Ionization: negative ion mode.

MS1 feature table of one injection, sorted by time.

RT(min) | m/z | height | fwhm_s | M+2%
10.64 | 143.985 | 6.1e0 | 4 | -
10.65 | 123.899 | 7.1e0 | 4 | -
10.67 | 117.930 | 3.6e1 | 95 | -
10.67 | 134.899 | 2.0e1 | 12 | -
10.67 | 218.865 | 1.2e1 | 4 | -
10.68 | 171.927 | 1.0e1 | 6 | -
10.69 | 216.856 | 1.0e1 | 3 | -
10.69 | 486.280 | 4.1e0 | 4 | -
10.70 | 101.935 | 1.4e1 | 7 | -
10.70 | 113.928 | 6.2e0 | 6 | -
10.70 | 160.907 | 5.1e0 | 4 | -
10.71 | 187.978 | 1.0e1 | 6 | -
10.71 | 418.972 | 2.1e1 | 3 | -
10.71 | 178.980 | 1.6e1 | 14 | -
10.72 | 200.861 | 1.2e1 | 3 | -
10.72 | 127.871 | 6.1e0 | 5 | -
10.72 | 339.197 | 5.1e0 | 3 | -
10.73 | 485.275 | 8.5e0 | 3 | -
10.74 | 134.895 | 1.9e1 | 5 | -
10.75 | 173.872 | 2.0e1 | 3 | -
10.75 | 272.791 | 8.1e0 | 3 | -
10.76 | 112.986 | 1.0e1 | 16 | -
10.77 | 103.922 | 1.6e1 | 11 | -
10.78 | 126.928 | 6.2e0 | 5 | -
10.78 | 119.915 | 4.1e0 | 7 | -
10.79 | 135.902 | 1.2e1 | 4 | -
10.79 | 171.932 | 7.0e0 | 5 | -
10.80 | 206.975 | 2.9e1 | 5 | -
10.80 | 165.914 | 5.1e0 | 6 | -
10.82 | 127.933 | 9.1e0 | 4 | -
10.82 | 199.862 | 1.7e1 | 3 | -
10.82 | 174.873 | 1.6e1 | 7 | -
10.83 | 143.990 | 7.1e0 | 4 | -
10.83 | 270.860 | 5.1e0 | 9 | -
10.83 | 158.938 | 4.1e0 | 5 | -
10.84 | 262.862 | 1.3e1 | 6 | -
10.85 | 172.868 | 1.4e1 | 9 | -
10.86 | 144.924 | 3.0e1 | 23 | -
10.88 | 162.982 | 1.6e1 | 5 | -
10.88 | 118.935 | 1.4e1 | 4 | -
10.88 | 485.271 | 1.0e1 | 3 | -
10.88 | 815.480 | 9.1e0 | 7 | -
10.88 | 187.987 | 8.1e0 | 4 | -
10.89 | 145.931 | 1.7e1 | 12 | -
10.89 | 101.939 | 9.4e0 | 4 | -
10.90 | 199.853 | 1.6e1 | 5 | -
10.90 | 272.788 | 8.1e0 | 4 | -
10.90 | 135.903 | 7.1e0 | 4 | -
10.90 | 159.983 | 6.1e0 | 4 | -
10.91 | 102.947 | 2.7e1 | 4 | -
10.91 | 401.806 | 4.1e0 | 5 | -
10.92 | 125.928 | 2.9e1 | 9 | -
10.92 | 136.895 | 7.3e0 | 6 | -
10.93 | 154.936 | 9.1e0 | 4 | -
10.93 | 297.158 | 6.7e0 | 4 | -
10.93 | 475.800 | 4.1e0 | 5 | -
10.94 | 173.875 | 1.2e1 | 4 | -
10.95 | 134.896 | 2.2e1 | 10 | -
10.95 | 174.876 | 2.0e1 | 6 | -
10.95 | 101.934 | 1.9e1 | 5 | -
10.96 | 103.922 | 1.8e1 | 13 | -
10.97 | 118.928 | 1.8e1 | 4 | -
10.97 | 125.878 | 8.1e0 | 6 | -
10.98 | 162.985 | 2.3e1 | 11 | -
10.98 | 143.991 | 8.1e0 | 7 | -
10.98 | 137.010 | 3.7e1 | 36 | -
10.98 | 134.991 | 1.1e1 | 4 | -
10.98 | 160.905 | 5.1e0 | 6 | -
10.99 | 127.873 | 8.1e0 | 8 | -
11.00 | 147.882 | 4.1e0 | 4 | -
11.01 | 178.978 | 1.1e1 | 3 | -
11.02 | 183.006 | 1.2e1 | 5 | -
11.03 | 216.854 | 1.2e1 | 4 | -
11.04 | 134.986 | 1.7e1 | 4 | -
11.04 | 150.919 | 4.1e0 | 5 | -
11.05 | 178.981 | 1.4e1 | 7 | -
11.05 | 187.855 | 9.9e0 | 3 | -
11.06 | 173.934 | 7.1e0 | 10 | -
11.06 | 707.468 | 5.1e0 | 6 | -
11.07 | 741.439 | 1.1e1 | 4 | -
11.08 | 114.939 | 1.7e1 | 3 | -
11.08 | 136.899 | 9.1e0 | 3 | -
11.09 | 183.018 | 1.7e1 | 5 | -
11.09 | 198.866 | 8.1e0 | 7 | -
11.09 | 189.858 | 5.1e0 | 5 | -
11.09 | 102.949 | 3.2e1 | 24 | -
11.09 | 134.992 | 1.0e1 | 4 | -
11.09 | 187.976 | 9.2e0 | 9 | -
11.09 | 832.503 | 4.1e0 | 5 | -
11.10 | 104.931 | 7.1e0 | 2 | -
11.11 | 815.495 | 1.3e1 | 4 | -
11.14 | 125.929 | 3.6e1 | 10 | -
11.14 | 145.933 | 1.6e1 | 6 | -
11.15 | 134.895 | 1.9e1 | 5 | -
11.15 | 145.928 | 1.6e1 | 6 | -
11.15 | 171.929 | 1.0e1 | 7 | -
11.15 | 103.924 | 9.1e0 | 4 | -
11.15 | 155.862 | 6.1e0 | 7 | -
11.16 | 299.086 | 1.4e1 | 3 | -
11.17 | 741.456 | 1.4e1 | 4 | -
